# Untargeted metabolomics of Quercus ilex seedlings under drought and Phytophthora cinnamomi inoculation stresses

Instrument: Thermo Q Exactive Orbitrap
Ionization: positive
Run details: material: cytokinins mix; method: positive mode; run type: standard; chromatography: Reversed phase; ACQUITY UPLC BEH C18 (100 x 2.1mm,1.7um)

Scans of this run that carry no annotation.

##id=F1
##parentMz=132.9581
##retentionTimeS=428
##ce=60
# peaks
[55.934, 2] / [56.942, 15] / [58.998, 1] / [59.930, 5] / [68.982, 26] / [70.998, 1] / [72.937, 8] / [73.013, 1] / [74.953, 1] / [77.008, 2]
[86.993, 73] / [90.948, 8] / [91.024, 5] / [100.988, 2] / [101.008, 3] / [102.948, 1] / [104.963, 6] / [105.003, 100] / [105.070, 1] / [109.035, 2]
[118.943, 1] / [118.967, 3] / [119.019, 29] / [122.974, 2] / [123.014, 20]
END

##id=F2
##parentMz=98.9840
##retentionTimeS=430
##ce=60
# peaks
[80.973, 1] / [98.984, 100]
END

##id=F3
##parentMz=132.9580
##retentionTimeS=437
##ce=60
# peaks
[55.934, 1] / [56.942, 14] / [58.998, 1] / [59.930, 5] / [68.982, 26] / [70.998, 1] / [72.937, 8] / [73.013, 1] / [74.953, 2] / [77.008, 2]
[86.993, 68] / [90.948, 7] / [91.024, 5] / [100.988, 2] / [101.008, 3] / [104.963, 6] / [105.003, 100] / [105.070, 4] / [109.035, 2] / [118.943, 2]
[118.967, 4] / [119.019, 30] / [122.974, 2] / [123.014, 19]
END

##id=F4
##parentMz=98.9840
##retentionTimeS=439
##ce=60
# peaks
[62.963, 1] / [80.973, 1] / [98.984, 100]
END

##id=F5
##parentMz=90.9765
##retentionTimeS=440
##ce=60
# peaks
[59.049, 100] / [65.039, 69] / [72.937, 34]
END

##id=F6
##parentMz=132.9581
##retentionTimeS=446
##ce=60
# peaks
[55.934, 2] / [56.942, 12] / [58.998, 1] / [59.930, 4] / [68.982, 27] / [70.998, 1] / [72.937, 7] / [73.013, 1] / [74.953, 1] / [77.008, 1]
[86.993, 70] / [90.948, 6] / [91.024, 6] / [100.988, 1] / [101.008, 3] / [104.908, 1] / [104.963, 6] / [105.003, 100] / [105.070, 2] / [108.958, 1]
[109.035, 3] / [118.943, 2] / [118.967, 3] / [119.019, 29] / [122.974, 3] / [123.014, 19]
END

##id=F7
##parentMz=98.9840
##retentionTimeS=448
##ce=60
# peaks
[62.963, 1] / [80.973, 1] / [98.984, 100]
END

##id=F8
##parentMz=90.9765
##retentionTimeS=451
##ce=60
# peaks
[59.049, 100] / [62.982, 53] / [65.039, 65]
END

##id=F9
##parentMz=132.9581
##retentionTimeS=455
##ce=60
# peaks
[55.934, 2] / [56.942, 14] / [58.998, 1] / [59.930, 5] / [68.982, 30] / [70.998, 1] / [72.937, 8] / [73.013, 1] / [74.953, 1] / [77.008, 2]
[86.993, 76] / [89.008, 1] / [90.948, 5] / [91.024, 5] / [100.988, 2] / [101.008, 4] / [104.963, 4] / [105.003, 100] / [105.070, 2] / [109.034, 2]
[118.943, 1] / [118.967, 4] / [119.019, 30] / [122.974, 2] / [123.014, 18]
END

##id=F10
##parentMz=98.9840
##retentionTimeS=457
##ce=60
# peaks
[62.963, 1] / [80.973, 1] / [98.984, 100]
END

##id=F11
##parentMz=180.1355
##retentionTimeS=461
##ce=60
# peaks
[53.939, 93] / [54.947, 6] / [56.965, 11] / [60.958, 6] / [61.928, 26] / [61.931, 5] / [62.936, 32] / [63.923, 5] / [69.934, 6] / [70.942, 30]
[84.960, 42] / [87.944, 7] / [88.952, 100] / [89.960, 7] / [100.952, 19] / [102.968, 19] / [103.940, 12] / [103.976, 15] / [106.963, 21] / [114.971, 6]
[117.955, 8] / [118.963, 7] / [120.019, 6] / [120.965, 62] / [120.978, 11] / [121.950, 8] / [121.973, 61] / [123.966, 6] / [128.986, 9] / [143.002, 10]
[147.965, 8] / [148.039, 11] / [157.017, 11] / [180.137, 13]
END

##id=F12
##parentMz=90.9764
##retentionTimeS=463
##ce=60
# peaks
[59.049, 100] / [62.982, 69] / [65.039, 78]
END
